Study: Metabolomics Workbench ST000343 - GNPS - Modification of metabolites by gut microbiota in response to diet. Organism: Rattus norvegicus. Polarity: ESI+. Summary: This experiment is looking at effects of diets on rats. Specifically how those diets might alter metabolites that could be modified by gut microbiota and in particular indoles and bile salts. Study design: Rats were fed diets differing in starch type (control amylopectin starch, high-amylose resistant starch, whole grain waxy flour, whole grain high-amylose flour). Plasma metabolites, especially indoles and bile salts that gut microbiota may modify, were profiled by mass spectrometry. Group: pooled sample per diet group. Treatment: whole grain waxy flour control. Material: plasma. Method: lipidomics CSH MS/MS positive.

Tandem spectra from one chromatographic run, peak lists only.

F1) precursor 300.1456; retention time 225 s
strong (>30%): 106.0628 300.1460
medium (5-30%): 87.0606 147.0254 80.0524 90.9667 208.0645 108.9768 95.0648
weak (<5%): 45.0362 60.8959 208.1019 95.0445 225.1811

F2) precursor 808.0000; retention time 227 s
strong (>30%): 807.9974
medium (5-30%): 695.9951 226.8925 187.0568 49.0723 600.8130 675.3589 134.8419 272.9345 776.8314 284.9447 373.9204 280.8243 555.6421 685.9092 199.0098 644.5513 464.7323 226.9340 669.3721 296.3230 677.7202 324.0761 100.9286 187.1270 197.8527 739.9102 211.7606 121.0677 192.7703 577.9015

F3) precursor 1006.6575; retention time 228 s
strong (>30%): 653.2490 709.3233 821.4463 765.3748 1006.6677
medium (5-30%): 599.3254 691.3180 731.4241 581.2964 710.3295 543.2638 654.2579 260.1746 803.4108 653.3896 675.3604 469.1776 415.2465 693.4308 787.4659 854.7706 655.3591 766.3828 877.4798 803.5364 159.0605 309.1349 709.4281 637.2808 692.2919 382.8141 747.4539 635.2522 544.2491 993.0438 469.2413

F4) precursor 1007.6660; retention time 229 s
strong (>30%): 710.3150 653.2575 543.2496 471.2364 822.4452 748.3751 709.3160 766.3799
medium (5-30%): 711.4561 635.2353 899.5850 804.4536 747.3400 654.2537 691.2961 765.3714 731.4031 514.5848 196.0870 419.1950 675.3622 821.4160 709.3663 711.5430 710.4840 469.1577 377.2089 173.0771 171.9900 469.2156 814.3177 637.2945 821.4754 747.4318 99.0329 653.3759

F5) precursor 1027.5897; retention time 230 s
strong (>30%): 1027.5909 584.1057
medium (5-30%): 777.1039 635.9756 801.5352 423.5134 563.5359 303.3542 254.8988 419.2893 278.9067 760.3917 573.4487 822.8470 48.9593 675.4188 588.4029 862.6470 941.1502 1023.8703 48.8997 421.9431 270.8412 568.5375 136.0850 423.0995 90.9124 490.3738 745.4087 385.3444 168.8778 989.1664 203.8024 459.9519 335.2500 978.6984

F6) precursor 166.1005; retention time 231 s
strong (>30%): 43.0170 43.0367 124.0855
medium (5-30%): 68.0379 104.0748 79.9859 93.9270

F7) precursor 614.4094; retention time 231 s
strong (>30%): 614.4094
medium (5-30%): 193.0182 587.2503 390.8920 583.8165 112.0506 389.4510 291.7923 209.1262
weak (<5%): 77.9493 512.6526 265.2602 372.8108 271.1186 341.9575 306.7457 448.4707 391.7896 43.0601 492.4884 593.4445

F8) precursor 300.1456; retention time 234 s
strong (>30%): 106.0626
medium (5-30%): 93.0569 208.0624 57.0730 107.0823 118.9956 108.0814 106.1179 282.1236 69.0171 137.0009 298.2441 118.0434 98.1321 106.1376 180.0218
weak (<5%): 107.1202 180.0821 140.0947 137.0184 108.1210 282.1954 168.0429 260.1921 243.9127 236.0943 113.8693 103.0749 259.7180

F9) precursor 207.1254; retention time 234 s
strong (>30%): 66.0353 41.0358
medium (5-30%): 147.0838 66.0638 147.1292 44.9305 103.9340 41.0559 104.9318 169.0639

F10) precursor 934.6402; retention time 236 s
strong (>30%): 749.4290 527.2962 637.2853 415.1823 693.3661 731.4091 471.2275 934.6402
medium (5-30%): 675.3541 581.2333 563.2124 731.4905 639.4223 619.2993 694.3758 471.2861 805.4797 219.1622 638.9097 899.5742 583.3788 693.4866 732.4078 625.3738 163.1113 749.5998 636.9510 693.6197 899.6277
weak (<5%): 732.4638 637.4399 638.8040 636.4700 639.4920 581.3770 637.5273

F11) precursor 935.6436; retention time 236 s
strong (>30%): 527.3048 693.3640 471.2375 415.1749 637.2936 732.4190 675.3587 731.4267 749.4392 750.4348 694.3623 581.2413 619.2858 582.2415 638.2977 676.3544 676.4277 528.3038 563.2300
medium (5-30%): 472.2535 935.6417 639.4224 260.1797 583.3511 416.1631 581.3299 83.0478 806.4675 620.2993 163.1110 750.6407 731.5056 584.3574 219.1803 619.4257 260.2206

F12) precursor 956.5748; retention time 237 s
strong (>30%): 956.5771
medium (5-30%): 672.9426 396.0654 908.9207
weak (<5%): 269.8400 534.8314 422.3680 263.2654 387.3228 305.1781 819.4740 638.3097 487.4532 277.2117 521.0751 575.1865 318.9981 102.8714 659.2056 466.0334 71.9138 454.8544 522.5714 909.4050 294.7425 876.6733 621.3157 764.2994 785.6619 502.6873 918.4871

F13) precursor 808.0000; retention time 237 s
strong (>30%): 807.9936
medium (5-30%): 583.6486 490.4468 277.7967 524.7662 421.4228 263.7799 159.1135 433.9679 430.6794 464.9677 293.8453 582.3167 295.1472 616.3574 799.3767 684.8871 722.2109 727.1743 479.8776 732.1544 279.1456 79.9750 472.3000 653.1249

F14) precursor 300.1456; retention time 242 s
strong (>30%): 106.0641 93.0552 59.0309 117.0496 291.8824 282.1378 93.0768
medium (5-30%): 133.0861 106.0943 67.0442 105.0418 212.1063 117.0768 149.0374 147.0368 255.8342 251.0425 177.9621 270.1114 73.9892 132.1217 129.9121 123.0519 235.1131 153.0826 147.0943 266.1277

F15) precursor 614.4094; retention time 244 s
strong (>30%): 614.4052 264.1872 536.3065
medium (5-30%): 563.3828 355.0709 116.9602 410.3079 241.1014 570.9565 282.7373 88.0816 431.2441 539.1265 415.0689 536.6360 444.3189 254.0838 339.2961 552.9646 131.1654 256.8748 536.8257 167.1128 503.2265 206.1877 101.1077 417.0490 472.3165 519.9486

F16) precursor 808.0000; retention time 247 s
strong (>30%): 807.9958
medium (5-30%): 175.9837 531.0872 472.9041 434.3859 363.7928 549.6045 743.6894 803.6456 265.8369 324.7065 754.7993 331.8039 186.1065 182.2246 471.1927 557.2036 712.5110 793.5903
weak (<5%): 722.5179 333.1760 313.2581 488.9118 627.9485 619.3830 683.9839

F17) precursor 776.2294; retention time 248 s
strong (>30%): 355.0722 73.0435 341.0183 372.1048 445.1282 429.1061
medium (5-30%): 223.0678 577.1349 297.0853 48.9995 265.8384 371.0913 503.0977 223.9413 499.5114 738.5731 430.0999 355.1913 739.1503 165.8093 297.1369 713.0557 278.0151 357.6960 445.1738 678.3166 62.0531 247.0549 358.2928 491.1764 445.2640 219.9024 152.0184 282.8252 660.2794 654.4622

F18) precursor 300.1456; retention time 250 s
strong (>30%): 106.0642 93.0579
medium (5-30%): 176.0823 252.0941 59.0326 147.0248 106.1064 121.0152 156.8743 168.0433 220.7722 114.9820 138.8276 282.1213 127.9748 289.1481
weak (<5%): 83.9060 268.9194

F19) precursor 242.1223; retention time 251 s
strong (>30%): 106.0642 93.0527 106.0890 67.0429
medium (5-30%): 80.0574 224.0978 160.0757 174.9861 220.0727 126.0311 228.0254 42.9467

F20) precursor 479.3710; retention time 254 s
strong (>30%): 279.1847 281.7863 281.8177 361.7338 129.1340 411.4832
medium (5-30%): 320.8683 455.6884 299.3465 146.1833 419.3398 144.0038 277.3459 408.6578 356.9895 456.8170 474.5164 406.2463

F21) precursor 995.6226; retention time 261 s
strong (>30%): 995.6198
medium (5-30%): 177.0176 849.7869 345.0973 87.0388
weak (<5%): 406.9521 56.0390 299.9507 726.4150 78.0250 914.8868 350.3027 479.4207 747.7790 829.6500 760.7147 321.0017 243.7265 447.8368 842.2883 383.2184 490.8322 563.7136 94.0946 619.3839 479.3704 307.8934 702.9372 339.1900 925.3925 332.7047 504.3624 893.6248 416.1108 781.5933 614.5758

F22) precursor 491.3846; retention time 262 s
strong (>30%): 45.0449
medium (5-30%): 129.1001 114.0951 319.1671 149.0176 355.2021 373.8314 430.7099 127.0343 206.9556 326.0831 404.4725 251.1622 172.9635 438.4899 394.4655 204.2131 330.6544 232.1991 448.3360 168.9342
weak (<5%): 224.9825 245.2260

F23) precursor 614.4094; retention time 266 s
strong (>30%): 614.4146
medium (5-30%): 476.0785 277.1935 391.1078 539.2472 52.9480 243.0723
weak (<5%): 326.1072 476.1740 81.0683 137.0991 326.2296 84.1161 462.4405 153.1696 51.9253 132.8419 354.8764 507.4120 275.2265 106.8828 143.9278 415.0224 480.5162 176.8279 490.4981 287.0111

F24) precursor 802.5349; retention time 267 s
strong (>30%): 802.5257 743.4500 619.4752
medium (5-30%): 81.0716 743.5170 744.5178 619.3806 496.9596 364.9225 418.2345 444.9024 167.2177 463.1336 349.7978 367.8510 518.1693 401.6635 476.9339 51.9085 590.6069 784.1005 727.6232 403.1375 136.1255 351.4003 756.4746 479.9556 203.7782 370.9716 90.0603 450.4793 684.6912 696.4232 430.0996

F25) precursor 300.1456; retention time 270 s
strong (>30%): 106.0678 93.0555 165.0365
medium (5-30%): 180.0314 108.9776 180.0625 145.0678 119.0613 121.0668 67.0454 208.0671 190.7987 81.0714 238.9613 75.9889 239.1923 173.1241 60.0338 288.1446 196.1113 179.1444

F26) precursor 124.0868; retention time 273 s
strong (>30%): 42.0345 124.0897 94.3782 42.3648 43.7944 72.8227 65.1914 112.3144 53.3252 104.3092 56.8462

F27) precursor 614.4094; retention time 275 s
strong (>30%): 614.4144
medium (5-30%): 571.4463 596.3853 167.0619 121.1106 89.0693 309.3143 408.2398 143.9418 490.7332 108.9942 548.5699 360.9942 541.8687 280.8194 535.0264 375.3299
weak (<5%): 478.1515 437.2771 586.7558 222.7509 104.8719 188.0788 596.4536 468.5664 387.2321 178.1078 612.1151 439.8991 596.5405

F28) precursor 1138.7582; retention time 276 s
strong (>30%): 563.2076 675.3463 1138.7568 787.4639
medium (5-30%): 259.1654 729.2825 731.4244 1065.6719 841.4343 843.5467 604.9876 842.4125 258.7721 563.4172 731.4827 802.0886 584.3842 729.3608 998.7653 785.3591 900.8476 935.0445 119.9079 496.1920 918.2611 1000.4906 167.9714 1095.0807 1019.6307 834.2897 479.2830 641.3329 171.0726 800.4139 295.0687 194.7714

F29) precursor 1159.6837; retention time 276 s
strong (>30%): 1159.6888
medium (5-30%): 77.0086 255.0455 524.0757
weak (<5%): 470.0134 996.5770 844.3409 453.8506 815.5648 328.2569 634.2974 609.9133 417.0973 606.5857 633.2418 1068.0165 833.4603 537.5941 588.9335 100.8652 1025.6829 242.9556 358.7931 457.9962 635.0652 833.2296 1061.6438 431.7812 928.6118 361.3800 779.2781 628.4449 580.5004 331.9932 675.3301

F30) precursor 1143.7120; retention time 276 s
strong (>30%): 1143.7037 621.2899
medium (5-30%): 1029.8502 902.2839 447.9048 621.3479 893.3852 314.3578 337.2076 954.9650 874.1072 1048.9019 495.5651 628.8264 53.0027 1001.0721
weak (<5%): 1036.8243 485.8569 586.4548 486.9487 792.5811 418.0948 374.1206 1133.1603 868.9210 511.6885 548.6667 553.2279 570.8395 361.9883 121.8951 1014.8218 487.6691 734.7684 833.2448 1058.3524
